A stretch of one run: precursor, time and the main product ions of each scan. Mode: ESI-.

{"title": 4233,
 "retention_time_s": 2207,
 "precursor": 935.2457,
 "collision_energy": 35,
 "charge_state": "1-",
 "productMz": [409.4562, 623.4011, 812.5312, 849.5518, 863.5334, 914.1600],
 "abundance": [21, 21, 100, 24, 24, 43]}

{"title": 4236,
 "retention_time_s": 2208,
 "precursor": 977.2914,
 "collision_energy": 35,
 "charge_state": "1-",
 "productMz": [521.2813, 538.9407, 651.2759, 675.3751],
 "abundance": [38, 32, 100, 28]}

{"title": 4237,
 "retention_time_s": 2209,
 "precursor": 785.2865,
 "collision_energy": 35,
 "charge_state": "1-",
 "productMz": [286.0461, 325.2550, 326.0194, 399.3512, 460.3312, 500.1407, 594.1452, 610.0409, 708.5718, 740.3239, 768.4536],
 "abundance": [16, 20, 100, 26, 42, 15, 18, 21, 22, 86, 67]}

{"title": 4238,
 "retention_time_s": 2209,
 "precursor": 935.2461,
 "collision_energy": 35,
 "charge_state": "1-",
 "productMz": [314.3686, 375.4220, 508.2786, 535.2313, 756.3563],
 "abundance": [44, 34, 84, 37, 100]}

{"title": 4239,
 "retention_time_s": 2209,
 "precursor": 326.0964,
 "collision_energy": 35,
 "productMz": [118.9878, 120.0918, 162.9629, 164.0363],
 "abundance": [5, 3, 69, 100]}

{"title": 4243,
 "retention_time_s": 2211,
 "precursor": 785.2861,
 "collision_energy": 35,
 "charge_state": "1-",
 "productMz": [265.2106, 284.0148, 286.0829, 325.2274, 326.1911, 414.2291, 460.2960, 544.5593, 610.2883, 654.2510, 688.4816],
 "abundance": [26, 11, 53, 61, 79, 40, 100, 14, 16, 16, 52]}

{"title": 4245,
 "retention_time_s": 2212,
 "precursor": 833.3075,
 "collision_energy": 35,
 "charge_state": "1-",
 "productMz": [285.2355, 325.0827, 506.7252, 507.3359, 625.0973, 657.3124, 658.2390, 669.1623, 683.4626, 710.9557, 745.2324, 771.4391, 797.3120, 815.3273],
 "abundance": [9, 87, 20, 100, 7, 18, 5, 10, 5, 5, 8, 4, 5, 23]}

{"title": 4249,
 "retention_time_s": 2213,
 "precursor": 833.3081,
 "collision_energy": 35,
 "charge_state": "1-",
 "productMz": [284.9064, 325.2158, 345.1943, 481.4326, 506.0970, 507.2496, 595.4798, 657.2592, 669.2946, 697.5046, 707.1318, 789.1663, 799.3763, 815.3389],
 "abundance": [6, 77, 5, 8, 6, 100, 7, 6, 16, 8, 7, 6, 5, 34]}

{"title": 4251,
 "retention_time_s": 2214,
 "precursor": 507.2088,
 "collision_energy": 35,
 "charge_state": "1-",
 "productMz": [156.9434, 172.9944, 175.1155, 325.0874, 331.2673, 389.3394, 427.1853, 445.2216, 447.2727, 459.1579, 461.3004, 471.1305, 488.4549, 489.1902],
 "abundance": [26, 15, 40, 87, 44, 29, 11, 12, 100, 8, 35, 17, 11, 96]}

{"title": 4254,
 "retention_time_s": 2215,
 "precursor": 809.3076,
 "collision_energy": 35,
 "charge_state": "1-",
 "productMz": [325.0944, 453.1160, 481.3840, 482.1654, 483.3063, 629.4673, 633.4747, 645.2234, 647.2108, 673.2059, 689.2130, 691.7846, 749.3058, 791.2997],
 "abundance": [24, 9, 12, 13, 100, 7, 8, 19, 8, 13, 9, 9, 12, 54]}

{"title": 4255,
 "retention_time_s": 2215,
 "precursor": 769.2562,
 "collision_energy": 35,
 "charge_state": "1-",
 "productMz": [299.1326, 322.9066, 443.0471, 445.3662, 592.3336, 625.2028, 631.4671, 649.2453, 653.2977, 679.5097, 685.2939, 697.4300, 733.1596, 751.2507],
 "abundance": [14, 13, 31, 24, 14, 16, 28, 58, 30, 14, 29, 17, 18, 100]}

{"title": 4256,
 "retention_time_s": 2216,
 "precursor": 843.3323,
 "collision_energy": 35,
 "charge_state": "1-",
 "productMz": [325.0804, 483.1943, 499.2996, 517.0071, 667.4756],
 "abundance": [3, 13, 100, 29, 4]}

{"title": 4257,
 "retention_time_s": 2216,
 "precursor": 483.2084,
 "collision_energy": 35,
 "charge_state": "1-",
 "productMz": [156.9505, 160.9847, 175.0666, 307.2137, 339.1763, 351.3484, 365.1878, 377.3872, 403.2851, 423.1979, 437.1541, 439.2346, 447.2734, 465.2225],
 "abundance": [13, 21, 38, 100, 23, 9, 21, 13, 25, 94, 9, 9, 23, 87]}

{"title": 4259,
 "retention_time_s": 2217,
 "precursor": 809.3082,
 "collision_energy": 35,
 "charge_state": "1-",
 "productMz": [275.2357, 324.7364, 325.3637, 457.1972, 481.8058, 483.3257, 584.8691, 645.2641, 671.1771, 731.3971, 749.4472, 765.0233, 777.2441, 791.0922],
 "abundance": [9, 10, 16, 11, 8, 100, 12, 53, 13, 10, 15, 11, 13, 21]}

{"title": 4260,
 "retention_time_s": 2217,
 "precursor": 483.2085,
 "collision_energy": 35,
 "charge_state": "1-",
 "productMz": [157.0719, 160.9721, 175.0158, 307.2419, 339.2015, 351.3613, 365.3283, 377.3847, 403.2863, 421.3152, 423.2158, 437.2486, 447.1090, 465.2479],
 "abundance": [9, 13, 48, 100, 19, 8, 14, 15, 18, 7, 92, 6, 17, 98]}

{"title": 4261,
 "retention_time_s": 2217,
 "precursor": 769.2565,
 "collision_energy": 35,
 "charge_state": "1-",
 "productMz": [269.2142, 293.0881, 310.8366, 329.0995, 363.0322, 511.2484, 592.4702, 593.5084, 631.5511, 647.4461, 649.4696, 665.3495, 707.6057, 750.9839],
 "abundance": [26, 37, 42, 29, 37, 34, 28, 77, 36, 44, 100, 28, 40, 73]}

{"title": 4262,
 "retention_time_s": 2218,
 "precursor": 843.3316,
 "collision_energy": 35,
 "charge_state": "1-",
 "productMz": [325.1921, 483.2336, 499.2637, 517.0162, 667.4641, 825.0176, 825.6850],
 "abundance": [3, 14, 100, 39, 5, 3, 2]}

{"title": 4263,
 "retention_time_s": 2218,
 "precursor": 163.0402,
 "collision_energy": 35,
 "productMz": [119.0022],
 "abundance": [100]}

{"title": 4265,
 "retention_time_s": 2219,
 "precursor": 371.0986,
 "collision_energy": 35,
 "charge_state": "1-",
 "productMz": [163.0468, 167.0441, 179.1077, 209.1916, 311.1638, 325.0694, 353.2587],
 "abundance": [45, 94, 40, 54, 67, 100, 20]}

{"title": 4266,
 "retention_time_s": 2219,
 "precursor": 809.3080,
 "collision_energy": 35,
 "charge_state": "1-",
 "productMz": [326.2762, 348.0309, 483.5352, 484.2333, 634.1451, 644.7149, 646.2169, 674.0612, 692.2421, 722.1857, 766.4021, 792.3024],
 "abundance": [10, 36, 58, 79, 22, 40, 57, 77, 27, 33, 68, 100]}

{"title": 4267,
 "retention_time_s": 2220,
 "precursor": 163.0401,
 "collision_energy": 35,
 "productMz": [118.9597],
 "abundance": [100]}

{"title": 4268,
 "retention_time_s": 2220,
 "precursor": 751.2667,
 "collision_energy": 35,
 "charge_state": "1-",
 "productMz": [276.8610, 301.1403, 359.4376, 386.1696, 409.3405, 433.4446, 470.6512, 522.9720, 529.1299, 589.2569, 649.1195, 671.5489, 679.0347, 733.3923],
 "abundance": [13, 17, 46, 12, 8, 17, 10, 23, 24, 31, 13, 8, 27, 100]}

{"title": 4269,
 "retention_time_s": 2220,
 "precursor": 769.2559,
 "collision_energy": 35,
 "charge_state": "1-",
 "productMz": [432.0994, 443.4718, 444.4201, 449.8152, 494.3445, 608.6253, 632.6080, 654.3772, 655.5063, 666.2217, 668.0325, 710.3318, 723.9326, 752.4066],
 "abundance": [17, 12, 19, 26, 14, 30, 14, 14, 12, 40, 27, 22, 12, 100]}

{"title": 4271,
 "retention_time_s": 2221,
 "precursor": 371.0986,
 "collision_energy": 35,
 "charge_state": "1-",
 "productMz": [123.0630, 151.9794, 163.0103, 167.0164, 178.9860, 233.1602, 324.8896, 338.9239, 343.6526],
 "abundance": [8, 6, 100, 25, 6, 7, 64, 21, 9]}

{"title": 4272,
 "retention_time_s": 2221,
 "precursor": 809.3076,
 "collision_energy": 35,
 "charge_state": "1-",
 "productMz": [325.0745, 326.2127, 378.9893, 482.0639, 483.2043, 646.3538, 672.2368, 674.2967, 675.9512, 688.3001, 696.2962, 722.4641, 766.3229, 774.4133],
 "abundance": [47, 39, 46, 33, 100, 27, 56, 32, 56, 35, 44, 45, 43, 87]}

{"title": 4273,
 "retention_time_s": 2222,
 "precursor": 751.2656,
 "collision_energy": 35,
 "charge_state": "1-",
 "productMz": [300.8340, 363.2069, 431.3877, 433.3569, 527.3624, 571.2585, 584.6076, 587.1003, 589.5668, 657.4507, 659.4004, 690.7005, 703.4020, 733.1865],
 "abundance": [79, 11, 16, 12, 34, 19, 14, 17, 13, 14, 20, 7, 13, 100]}

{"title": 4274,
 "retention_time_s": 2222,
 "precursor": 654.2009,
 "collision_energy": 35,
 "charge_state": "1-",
 "productMz": [325.2181, 326.6685, 327.8064, 402.3394, 462.1732, 477.7132, 492.5767, 516.1143, 538.1169, 558.2401, 593.9059, 610.4901, 621.3769, 636.0412],
 "abundance": [19, 100, 52, 5, 6, 8, 3, 3, 14, 4, 4, 3, 3, 10]}

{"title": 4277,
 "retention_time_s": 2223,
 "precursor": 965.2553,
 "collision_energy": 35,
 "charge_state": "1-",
 "productMz": [484.3911, 831.2413],
 "abundance": [73, 100]}

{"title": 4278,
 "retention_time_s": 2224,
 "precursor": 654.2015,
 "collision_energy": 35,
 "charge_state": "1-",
 "productMz": [325.2865, 326.3851, 327.1836, 328.0145, 417.2109, 440.2595, 474.0404, 479.9336, 534.2562, 576.4105, 580.2900, 618.4202, 636.2010],
 "abundance": [47, 100, 33, 42, 9, 13, 36, 7, 6, 5, 7, 6, 15]}

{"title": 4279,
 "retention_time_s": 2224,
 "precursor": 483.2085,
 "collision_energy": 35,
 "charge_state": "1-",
 "productMz": [156.9525, 157.9916, 161.0175, 174.9394, 176.0521, 307.1161, 308.2178, 366.2231, 404.1789, 406.3910, 424.2254, 448.2859, 465.4708, 466.4023],
 "abundance": [18, 6, 25, 23, 8, 57, 100, 18, 16, 8, 70, 8, 42, 92]}

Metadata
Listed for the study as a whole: Petroselinum crispum, blank sample
Mass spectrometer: LTQ-FT (Thermo Fisher Scientific)
This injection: cultivar: Paramount; organism: Petroselinum crispum; tissue: shoot; treatment: greenhouse grown, 15N labeled
Dataset: LC-MS analysis of parsley
